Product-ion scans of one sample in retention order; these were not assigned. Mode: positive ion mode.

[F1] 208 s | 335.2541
# INTENSE, above 50% of base peak
114.132
# MODERATE, 10-50%
100.117 115.138 175.122 185.107 199.180 227.177 285.193 302.218
# FAINT, below 10%
120.083 121.069 128.108 142.092 156.103 158.096 159.121 161.136 169.108 170.131 173.139 176.124 185.136 189.132 191.145 197.131 199.151 200.187 253.159 255.207 269.197 271.171 273.223 287.192 288.200 319.231 333.203

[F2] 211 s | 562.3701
# INTENSE, above 50% of base peak
100.118 120.086 388.258 562.366
# MODERATE, 10-50%
114.131 116.076 147.087 175.119 178.089 185.102 213.120 225.070 229.156 233.165 247.129 261.161 291.154 302.212 319.112
# FAINT, below 10%
115.133 129.108 133.054 135.087 147.121 171.085 215.147 237.118 255.079 255.118 265.114 269.077 277.181 285.202 301.100 389.262 430.215

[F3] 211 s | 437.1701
# INTENSE, above 50% of base peak
378.097
# MODERATE, 10-50%
379.096 420.142
# FAINT, below 10%
102.095 114.130 120.083 151.079 164.087 175.109 185.103 195.064 234.110 291.062 307.203 316.057 318.048 318.075 319.060 323.088 334.068 335.059 336.061 346.072 348.084 349.070 350.067 351.100 366.097 367.081 380.100 388.256 420.204 421.148 434.173 435.177 437.168

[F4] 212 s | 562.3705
# INTENSE, above 50% of base peak
100.118 114.131 562.369
# MODERATE, 10-50%
120.084 175.119 185.107 233.165 234.166 261.159 302.219 388.257 389.260
# FAINT, below 10%
101.120 107.091 115.133 157.103 158.096 180.099 201.127 213.129 219.109 221.084 234.109 239.117 240.177 241.190 247.085 254.156 263.139 280.116 285.198 286.190 293.166 334.168 343.145 390.250

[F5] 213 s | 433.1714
# INTENSE, above 50% of base peak
248.055 433.171
# MODERATE, 10-50%
192.067 220.063
# FAINT, below 10%
106.081 110.040 114.134 124.132 131.057 148.046 149.031 166.047 176.041 177.041 178.057 184.014 188.068 193.068 194.043 199.036 202.108 203.071 205.040 206.042 221.066 222.072 232.063 233.032 245.128 249.058 257.058 257.129 287.128 397.088 418.145 419.162

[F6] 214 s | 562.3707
# INTENSE, above 50% of base peak
234.113
# MODERATE, 10-50%
100.117 114.132 120.085 175.120 178.052 233.165 235.117 280.117 388.262 562.370
# FAINT, below 10%
101.121 115.043 115.138 156.103 177.062 179.052 185.107 192.069 219.137 221.078 234.167 236.113 261.160 262.162 265.151 277.141 281.119 282.127 283.145 286.199 302.139 302.215 305.168 352.741 389.264

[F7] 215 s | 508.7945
# INTENSE, above 50% of base peak
114.132
# MODERATE, 10-50%
100.118 175.122 352.246 388.259
# FAINT, below 10%
101.121 115.135 120.083 121.085 130.102 156.105 176.120 185.105 220.094 229.131 233.164 241.191 244.135 253.164 261.118 261.162 268.099 279.098 284.207 285.189 290.188 302.218 352.747 353.249 374.253 389.265 390.262 402.280 415.306 416.249 507.246

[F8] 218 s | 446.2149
# INTENSE, above 50% of base peak
120.085
# MODERATE, 10-50%
146.034 149.062 166.087 178.059 179.064 199.115 203.072 217.125 245.118
# FAINT, below 10%
100.116 103.060 107.088 119.089 121.091 143.083 147.037 147.085 149.098 159.126 161.096 167.093 171.121 173.098 173.132 175.077 177.055 183.117 189.127 191.105 218.128 227.103 245.075 246.082 275.080 277.144

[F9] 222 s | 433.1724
# INTENSE, above 50% of base peak
433.172
# FAINT, below 10%
107.090 109.033 114.136 120.085 121.101 130.130 144.079 145.030 147.049 148.049 159.078 161.063 167.111 177.052 177.127 185.067 189.118 199.039 199.064 199.104 202.089 204.150 213.059 215.145 217.126 226.127 228.143 234.113 272.139 277.184 296.159 299.163 315.161 341.139 370.175

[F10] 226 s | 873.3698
# INTENSE, above 50% of base peak
463.183
# MODERATE, 10-50%
433.172 464.186
# FAINT, below 10%
434.179 465.191

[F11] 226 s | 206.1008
# INTENSE, above 50% of base peak
147.047
# MODERATE, 10-50%
117.038 119.054 134.039 145.031 148.052 149.061 177.057
# FAINT, below 10%
95.091 103.061 107.089 109.107 117.073 121.038 121.068 125.063 131.086 135.051 136.053 139.011 146.037 147.077 148.075 150.060 158.107 159.117 161.144 162.005 162.037 163.043 165.110 178.062 178.094 179.064 191.986 204.075

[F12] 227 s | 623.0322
# INTENSE, above 50% of base peak
540.006 623.032
# MODERATE, 10-50%
331.952 393.969 413.975 415.971 455.987 475.992 477.988 541.009 558.016
# FAINT, below 10%
269.936 287.946 289.942 290.926 291.939 329.957 333.950 351.959 352.941 353.954 373.963 391.973 395.963 457.984 478.989 559.020

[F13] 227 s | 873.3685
# INTENSE, above 50% of base peak
433.172 463.181
# MODERATE, 10-50%
434.174 464.189
# FAINT, below 10%
177.057 229.156 231.012 265.151 412.204 435.182 435.237 464.137 465.188 477.199 525.267

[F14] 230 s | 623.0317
# INTENSE, above 50% of base peak
540.006 623.033
# MODERATE, 10-50%
331.953 393.970 413.973 415.972 455.987 475.994 477.989 541.010 558.016
# FAINT, below 10%
269.937 289.942 290.926 291.939 329.958 333.944 351.960 353.955 373.962 395.965 457.981 559.020

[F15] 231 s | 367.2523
# INTENSE, above 50% of base peak
128.148
# MODERATE, 10-50%
100.117 120.085 129.150 173.137 174.094 175.122 247.184 267.174 285.190 301.176 302.217 303.201 331.195 365.191
# FAINT, below 10%
95.056 109.073 113.063 114.127 147.121 156.107 157.104 172.137 185.104 199.148 215.148 230.159 258.149 261.169 269.187 275.175 286.198 289.185 321.211 330.165 349.200

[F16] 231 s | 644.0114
# INTENSE, above 50% of base peak
391.207
# MODERATE, 10-50%
277.139 303.121 304.123 389.192 392.212
# FAINT, below 10%
157.108 177.053 187.114 199.110 213.126 215.155 237.198 241.095 263.127 265.150 269.188 277.105 287.156 291.161 295.145 329.179 343.169 347.152 349.200 361.160 365.189 375.171 387.167 388.177 393.222 403.119 407.198 602.013 602.050 644.014

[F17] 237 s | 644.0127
# INTENSE, above 50% of base peak
177.059 335.145
# MODERATE, 10-50%
107.049 110.077 114.134 125.022 147.049 177.094 245.124 275.122 279.130 295.153 299.169 303.121 305.131 321.129 323.181 324.186 336.156 345.222 347.180 349.184 351.210 363.141 365.190 366.188 385.243 389.200 403.171 403.267 484.159 517.202 627.370 641.247 642.211 644.015

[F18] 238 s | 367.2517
# INTENSE, above 50% of base peak
114.133
# MODERATE, 10-50%
100.117 120.086 128.145 129.148 133.105 147.120 156.103 157.100 159.121 161.138 174.092 175.149 177.062 183.120 189.135 199.121 207.114 217.128 221.155 225.165 227.139 233.165 239.182 255.174 269.189 273.184 285.186 299.215 301.176 303.191 305.205 315.192 316.234 347.186 365.192

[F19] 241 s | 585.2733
# INTENSE, above 50% of base peak
114.131 213.125
# MODERATE, 10-50%
115.136 116.075 234.113 262.109 303.118 374.241 548.350 549.356
# FAINT, below 10%
123.118 158.092 175.118 177.058 178.061 184.075 213.163 214.120 216.128 231.009 232.102 233.164 261.175 304.118 305.144 329.164 369.242 370.242 375.248 402.241 402.271 438.241 439.240 558.013 583.350 585.268

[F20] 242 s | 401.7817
# INTENSE, above 50% of base peak
114.132
# MODERATE, 10-50%
120.083 233.167 261.161 288.201 374.243
# FAINT, below 10%
103.060 115.130 115.966 123.969 141.117 145.103 147.047 149.063 157.142 162.093 167.080 175.123 199.145 201.132 213.167 214.119 227.180 234.166 257.156 262.174 271.170 298.192 317.186 324.229 337.274 343.120 371.110 375.240 399.273 400.184

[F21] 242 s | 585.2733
# INTENSE, above 50% of base peak
114.132
# MODERATE, 10-50%
177.056 184.076 194.082 213.126 216.126 234.112 296.196 369.240 374.237 381.251 438.242 439.254 440.258 441.264 469.260 548.357 583.355
# FAINT, below 10%
178.062 185.101 204.101 217.125 227.173 229.119 258.111 315.192 325.184 335.141 341.202 375.244 407.247 420.223 463.144 549.347 558.015 582.376

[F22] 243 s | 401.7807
# INTENSE, above 50% of base peak
114.132
# MODERATE, 10-50%
233.164 288.205 374.245
# FAINT, below 10%
107.089 113.065 114.106 120.088 128.070 131.089 134.101 141.094 142.094 157.106 159.083 161.139 163.116 171.075 175.121 185.101 187.153 191.107 228.168 239.146 241.166 245.109 261.162 267.181 271.180 289.191 298.187 310.977 367.232 375.247 383.141 384.260

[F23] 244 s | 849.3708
# INTENSE, above 50% of base peak
177.057 323.090 439.184
# MODERATE, 10-50%
147.047 324.094 411.190 422.160 440.187 585.223 615.230
# FAINT, below 10%
117.038 145.031 148.049 178.059 201.055 218.117 235.141 248.129 265.154 291.064 325.103 341.112 394.165 412.194 423.165 437.170 441.186 465.168 557.228 558.233 586.216 587.236 588.237 616.238 673.318 849.359

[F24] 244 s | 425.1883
# INTENSE, above 50% of base peak
147.047 177.056
# MODERATE, 10-50%
145.031 178.060 268.097 323.090 422.160
# FAINT, below 10%
117.037 119.053 146.033 148.050 149.060 150.067 175.078 201.056 202.057 218.120 241.195 256.058 259.204 269.102 269.188 277.216 287.200 291.061 297.118 298.108 305.211 323.221 324.094 334.238 341.106 362.233 408.230 411.193 423.165

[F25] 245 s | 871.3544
# INTENSE, above 50% of base peak
871.352
# MODERATE, 10-50%
393.225
# FAINT, below 10%
116.077 147.047 148.051 151.040 177.057 178.060 207.065 261.142 265.141 265.164 291.130 295.113 329.138 351.110 389.200 390.181 391.212 392.211 394.233 413.213 423.158 439.184 440.178 444.161 448.232 465.202 503.058 520.334 585.216 594.315 602.325 603.311 644.021 869.337

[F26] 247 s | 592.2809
# INTENSE, above 50% of base peak
114.132
# MODERATE, 10-50%
100.117 388.259 562.369
# FAINT, below 10%
101.119 112.093 115.135 156.101 158.098 158.119 175.122 177.058 185.104 227.189 231.017 232.016 233.165 249.113 261.160 262.199 285.197 286.196 289.193 301.111 302.215 323.106 352.748 389.260 402.274 403.280 415.307 529.371 563.374 590.364 592.288

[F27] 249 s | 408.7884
# INTENSE, above 50% of base peak
114.132
# MODERATE, 10-50%
100.118 233.166 261.160 288.203 388.260
# FAINT, below 10%
115.137 119.052 120.089 121.089 128.113 128.147 145.033 147.049 156.103 175.121 177.057 185.103 211.146 215.110 224.168 234.172 241.191 242.171 253.169 267.180 271.179 289.205 298.185 302.218 351.089 374.240 389.264 398.270 406.201 407.203

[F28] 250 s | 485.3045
# INTENSE, above 50% of base peak
114.133
# MODERATE, 10-50%
221.081 374.243
# FAINT, below 10%
115.136 141.036 173.133 175.081 175.120 177.059 185.102 199.112 201.131 203.073 217.126 219.138 222.085 233.007 233.166 234.173 235.129 239.151 245.120 251.066 253.163 257.071 261.160 263.131 271.171 281.142 288.200 289.195 300.128 375.244 380.151 401.283 455.251

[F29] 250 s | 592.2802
# INTENSE, above 50% of base peak
114.132
# MODERATE, 10-50%
100.116 147.047 177.056 245.114 281.132 287.056 303.118 311.118 388.259 562.365 563.373
# FAINT, below 10%
115.138 173.137 175.123 177.096 178.058 185.102 185.133 217.116 221.072 227.109 235.133 263.130 267.147 300.102 301.109 309.200 310.167 311.158 313.160 327.078 329.105 389.265 415.310 573.304

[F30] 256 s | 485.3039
# INTENSE, above 50% of base peak
100.118
# MODERATE, 10-50%
114.127 120.085 145.104 147.080 147.123 157.074 161.096 175.080 175.121 177.053 185.101 189.129 199.112 207.108 217.122 221.082 222.084 223.143 229.115 233.164 245.116 247.181 263.127 275.169 301.106 302.221 304.139 388.259 455.248 465.234
# FAINT, below 10%
157.103 159.117 209.122 215.050 323.246

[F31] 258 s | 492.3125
# INTENSE, above 50% of base peak
114.132
# MODERATE, 10-50%
100.117 175.120 221.082 233.167 388.259
# FAINT, below 10%
101.119 115.135 120.085 143.088 171.120 177.090 185.106 189.127 199.114 201.128 203.072 217.123 221.121 222.085 235.134 245.119 261.163 261.197 263.127 264.129 281.137 285.187 289.189 302.215 389.261 402.271 403.272 415.300 438.220 455.250

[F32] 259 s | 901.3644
# INTENSE, above 50% of base peak
901.366
# FAINT, below 10%
177.054 460.201 611.231 612.239 616.332 617.337 637.217

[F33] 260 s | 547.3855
# INTENSE, above 50% of base peak
114.132
# MODERATE, 10-50%
115.135 289.191
# FAINT, below 10%
100.116 128.147 146.120 177.058 178.061 184.074 259.195 261.199 273.105 290.193 291.194 323.092 402.274 403.277 420.280 433.225 529.304 547.387

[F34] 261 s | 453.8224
# INTENSE, above 50% of base peak
183.151 201.161 211.146 324.228
# MODERATE, 10-50%
185.166 197.130 202.163 212.148 213.161 215.175 298.212 310.211 325.229 409.279
# FAINT, below 10%
104.113 116.076 118.128 169.136 177.055 184.152 185.134 186.171 203.164 214.164 227.177 280.200 296.197 311.218 323.242 326.226 381.288 395.263 396.263 410.285 423.292 437.311

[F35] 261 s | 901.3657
# INTENSE, above 50% of base peak
901.368
# FAINT, below 10%
177.060 211.149 213.164 222.084 242.076 250.129 277.174 291.139 293.104 298.214 307.050 314.123 324.229 351.085 377.195 377.236 409.282 411.251 421.733 449.197 459.173 463.183 464.196 495.756 503.182 552.217 572.851 611.238 612.237 621.432 706.479 886.330 897.350 898.354 899.347

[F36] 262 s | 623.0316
# INTENSE, above 50% of base peak
540.005 623.031
# MODERATE, 10-50%
393.970 413.978 415.973 455.987 475.992 477.989 541.009 558.017
# FAINT, below 10%
125.995 287.950 289.942 331.953 351.960 353.954 373.965 395.964 457.983 478.986 559.018

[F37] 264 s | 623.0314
# INTENSE, above 50% of base peak
540.005 623.032
# MODERATE, 10-50%
393.970 413.976 415.972 455.986 475.993 477.988 541.008 558.015
# FAINT, below 10%
269.936 287.946 289.944 331.954 333.949 351.959 353.953 373.964 457.982 478.988

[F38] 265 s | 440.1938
# INTENSE, above 50% of base peak
177.056
# MODERATE, 10-50%
145.031 178.060 351.086
# FAINT, below 10%
117.037 146.034 149.062 163.042 175.041 179.063 265.155 293.083 307.097 308.067 309.072 319.059 325.107 352.089 422.159 423.168 440.191

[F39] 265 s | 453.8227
# INTENSE, above 50% of base peak
183.152 211.145 324.228
# MODERATE, 10-50%
171.151 185.168 199.145 201.162 212.150 213.162 215.176 325.230 409.282
# FAINT, below 10%
116.074 118.125 132.104 145.102 147.046 172.155 177.057 197.132 197.164 200.148 202.158 216.178 247.081 284.200 296.191 298.212 310.215 323.242 326.235 381.250 381.282 410.290 421.289 423.308

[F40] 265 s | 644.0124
# INTENSE, above 50% of base peak
177.055
# MODERATE, 10-50%
114.135 117.038 147.048 169.100 178.065 186.126 214.121 245.184 270.153 298.156 324.099 353.229 602.015 644.012
# FAINT, below 10%
98.068 139.053 164.047 173.092 179.059 195.151 235.143 240.181 260.092 261.158 268.162 277.218 298.115 323.088 325.196 343.076 392.048 422.150 429.194 439.182 642.378

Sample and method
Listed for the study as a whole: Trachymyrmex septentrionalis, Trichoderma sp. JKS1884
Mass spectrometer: maXis
This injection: time: day 4; treatment: Trichoderma sp. JKS1884; material: fungus garden; extract: dichloromethane:methanol 2:1
Data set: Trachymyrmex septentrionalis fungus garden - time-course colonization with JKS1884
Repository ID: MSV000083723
